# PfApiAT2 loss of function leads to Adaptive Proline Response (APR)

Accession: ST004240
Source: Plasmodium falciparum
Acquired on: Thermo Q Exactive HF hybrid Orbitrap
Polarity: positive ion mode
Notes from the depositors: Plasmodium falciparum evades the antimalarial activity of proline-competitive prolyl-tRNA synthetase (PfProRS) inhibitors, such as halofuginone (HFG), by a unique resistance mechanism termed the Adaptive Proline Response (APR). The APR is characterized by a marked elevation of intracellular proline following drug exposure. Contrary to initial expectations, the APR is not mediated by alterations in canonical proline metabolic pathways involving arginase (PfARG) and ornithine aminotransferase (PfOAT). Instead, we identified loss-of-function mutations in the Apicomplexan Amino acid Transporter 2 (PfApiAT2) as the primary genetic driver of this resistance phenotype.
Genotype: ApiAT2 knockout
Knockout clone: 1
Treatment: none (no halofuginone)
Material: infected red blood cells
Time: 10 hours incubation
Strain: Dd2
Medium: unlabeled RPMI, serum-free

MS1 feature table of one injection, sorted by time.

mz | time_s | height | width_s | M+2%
123.055 | 577 | 2.0e6 | 10 | -
75.100 | 577 | 1.2e6 | 3 | -
187.218 | 577 | 2.5e5 | 3 | -
118.086 | 578 | 3.0e6 | 2 | -
116.071 | 578 | 1.4e6 | 1 | -
70.065 | 578 | 2.6e5 | 7 | -
203.150 | 579 | 3.6e5 | 5 | -
83.060 | 579 | 3.2e5 | 2 | -
187.218 | 579 | 2.6e5 | 2 | -
102.128 | 580 | 2.3e6 | 2 | -
118.086 | 580 | 3.0e6 | 8 | -
130.086 | 580 | 1.3e6 | 3 | -
124.087 | 580 | 8.0e5 | 2 | -
203.139 | 580 | 5.8e5 | 5 | -
248.160 | 580 | 3.2e5 | 4 | -
116.071 | 580 | 1.3e6 | 3 | -
186.213 | 580 | 5.2e5 | 5 | -
89.107 | 582 | 1.9e6 | 6 | -
298.150 | 582 | 5.1e5 | 4 | -
461.271 | 582 | 3.9e5 | 4 | -
141.066 | 582 | 3.7e5 | 5 | -
102.128 | 582 | 2.3e6 | 5 | -
124.087 | 582 | 8.5e5 | 3 | -
104.107 | 582 | 8.4e5 | 2 | -
234.144 | 583 | 4.6e5 | 7 | -
116.071 | 583 | 1.3e6 | 5 | -
360.223 | 583 | 4.1e5 | 5 | -
175.119 | 583 | 1.5e6 | 5 | -
84.960 | 583 | 6.6e5 | 9 | -
186.214 | 583 | 5.2e5 | 6 | -
272.106 | 584 | 4.0e5 | 4 | -
124.087 | 586 | 8.3e5 | 3 | -
227.113 | 586 | 6.0e5 | 4 | -
186.213 | 587 | 5.4e5 | 7 | -
104.107 | 587 | 8.9e5 | 6 | -
302.152 | 588 | 2.8e5 | 5 | -
116.071 | 588 | 1.0e6 | 12 | -
123.055 | 588 | 1.2e6 | 10 | -
102.128 | 588 | 2.3e6 | 2 | -
75.100 | 588 | 1.4e6 | 9 | -
72.081 | 590 | 2.3e6 | 3 | -
84.960 | 590 | 6.2e5 | 8 | -
124.087 | 590 | 8.3e5 | 3 | -
186.214 | 591 | 5.6e5 | 7 | -
186.214 | 592 | 4.6e5 | 5 | -
161.128 | 592 | 9.2e5 | 4 | -
104.107 | 593 | 7.8e5 | 4 | -
186.213 | 593 | 5.8e5 | 9 | -
267.127 | 593 | 2.8e5 | 4 | -
251.629 | 593 | 6.2e5 | 5 | -
187.218 | 593 | 2.9e5 | 3 | -
270.119 | 593 | 2.5e5 | 4 | -
266.109 | 594 | 7.9e5 | 5 | -
178.086 | 594 | 5.3e5 | 5 | -
72.081 | 594 | 1.2e6 | 2 | -
204.134 | 594 | 1.1e6 | 5 | -
102.128 | 595 | 2.5e6 | 4 | -
104.107 | 595 | 1.4e6 | 6 | -
124.087 | 595 | 8.5e5 | 8 | -
118.065 | 595 | 7.0e5 | 1 | -
408.130 | 595 | 3.6e5 | 13 | -
157.133 | 595 | 3.2e5 | 4 | -
156.149 | 595 | 2.9e5 | 5 | -
174.160 | 595 | 3.5e6 | 9 | -
262.139 | 595 | 1.2e6 | 6 | -
219.133 | 595 | 7.9e5 | 5 | -
72.081 | 596 | 1.2e6 | 1 | -
118.065 | 596 | 7.1e5 | 1 | -
186.214 | 596 | 4.4e5 | 1 | -
189.173 | 596 | 3.7e5 | 8 | -
376.254 | 596 | 3.0e5 | 3 | -
198.185 | 596 | 2.5e6 | 512 | -
72.081 | 596 | 1.2e6 | 1 | -
114.092 | 596 | 3.5e5 | 115 | -
187.218 | 596 | 2.8e5 | 5 | -
84.960 | 596 | 5.8e5 | 21 | -
118.065 | 597 | 7.5e5 | 2 | -
72.081 | 598 | 1.3e6 | 3 | -
75.100 | 598 | 1.3e6 | 7 | -
100.112 | 598 | 3.3e5 | 20 | -
524.282 | 598 | 4.2e5 | 5 | -
262.644 | 598 | 1.6e6 | 5 | -
239.139 | 599 | 8.8e5 | 6 | -
123.055 | 599 | 8.3e5 | 2 | -
337.678 | 599 | 6.0e5 | 5 | -
186.213 | 599 | 5.2e5 | 3 | -
102.128 | 600 | 2.4e6 | 3 | -
72.081 | 600 | 1.5e6 | 2 | -
116.071 | 600 | 1.1e6 | 2 | -
212.121 | 600 | 7.0e5 | 4 | -
171.149 | 601 | 1.1e6 | 9 | -
275.207 | 601 | 7.3e5 | 4 | -
124.087 | 601 | 6.9e5 | 1 | -
517.261 | 601 | 5.1e5 | 5 | -
259.134 | 601 | 4.0e5 | 4 | -
362.758 | 601 | 3.8e5 | 4 | -
116.071 | 602 | 8.7e5 | 2 | -
200.176 | 602 | 6.0e5 | 7 | -
102.128 | 602 | 2.3e6 | 1 | -
187.218 | 603 | 2.5e5 | 5 | -
